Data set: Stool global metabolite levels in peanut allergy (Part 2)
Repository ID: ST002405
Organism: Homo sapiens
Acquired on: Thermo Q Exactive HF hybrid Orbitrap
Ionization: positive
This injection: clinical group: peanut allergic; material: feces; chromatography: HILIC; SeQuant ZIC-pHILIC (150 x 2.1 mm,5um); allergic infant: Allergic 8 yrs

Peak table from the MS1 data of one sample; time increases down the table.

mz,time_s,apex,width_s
205.082,740,1.8e5,36
97.992,740,1.3e5,24
176.187,740,1.3e5,13
160.074,740,1.3e5,14
150.113,740,1.2e5,15
264.202,740,1.2e5,14
245.114,740,1.2e5,14
248.159,740,1.1e5,15
166.072,742,3.0e5,12
180.159,742,2.0e5,28
131.034,742,1.6e5,10
159.114,742,1.5e5,7
176.062,743,7.7e5,11
176.146,743,7.6e5,7
166.087,743,2.0e5,69
171.150,743,1.8e5,10
320.147,743,1.3e5,43
280.140,745,3.4e5,8
102.128,745,1.5e5,31
320.143,745,1.3e5,41
171.027,746,7.3e5,12
193.009,746,2.4e5,17
136.097,746,1.4e5,17
304.151,746,1.1e5,11
191.118,746,1.1e5,18
160.097,747,4.9e5,23
359.179,747,1.8e5,16
168.070,747,1.8e5,9
272.170,747,1.2e5,33
134.045,747,1.1e5,9
246.155,749,5.6e5,8
261.143,749,2.1e5,16
162.998,749,1.5e5,21
359.183,750,1.7e5,17
288.028,750,1.2e5,15
246.157,751,6.7e5,14
366.177,751,5.3e5,36
261.146,751,1.8e5,12
140.035,751,1.6e5,25
365.104,751,1.2e5,42
163.051,754,4.0e5,16
169.098,754,2.7e5,172
94.029,754,1.7e5,15
102.128,754,1.5e5,10
272.173,754,1.1e5,7
204.098,755,5.0e5,9
148.072,755,4.2e5,12
148.097,755,4.0e5,18
223.138,755,2.9e5,6
167.990,755,2.6e5,15
187.145,755,1.5e5,19
150.059,755,1.2e5,16
366.174,756,5.1e5,38
315.157,757,1.2e5,13
123.041,759,3.4e5,14
127.069,760,2.5e5,10
192.087,760,2.0e5,16
167.991,760,1.7e5,8
94.030,760,1.4e5,8
214.090,760,1.3e5,51
212.177,760,1.2e5,10
190.108,760,1.2e5,39
276.165,760,1.1e5,15
205.083,762,1.1e5,8
315.154,762,1.1e5,16
277.139,764,6.4e5,12
128.954,764,2.6e5,8
192.033,765,7.1e5,11
277.140,765,6.8e5,9
191.139,765,4.7e5,14
173.165,765,1.3e5,33
446.186,766,1.2e5,19
146.028,766,1.2e5,9
446.191,770,1.1e5,16
170.165,774,8.1e5,46
88.076,774,1.5e5,112
144.102,774,1.3e5,6
156.077,775,1.1e5,26
413.120,778,3.9e5,16
149.118,778,3.5e5,49
409.170,779,3.0e5,9
106.087,779,2.7e5,25
175.072,781,3.9e5,5
101.060,781,1.3e5,7
130.087,781,1.2e5,24
252.145,782,1.3e5,14
389.192,785,7.4e5,13
156.077,791,3.6e5,19
185.056,791,1.7e5,23
278.125,792,4.3e5,20
175.072,792,2.8e5,5
232.141,792,1.4e5,15
130.087,792,1.2e5,10
306.130,801,2.4e5,19
97.992,801,2.0e5,70
161.129,801,1.3e5,25
232.141,801,1.3e5,10
236.185,802,1.9e5,108
306.131,808,1.4e5,8
203.053,809,5.7e5,10
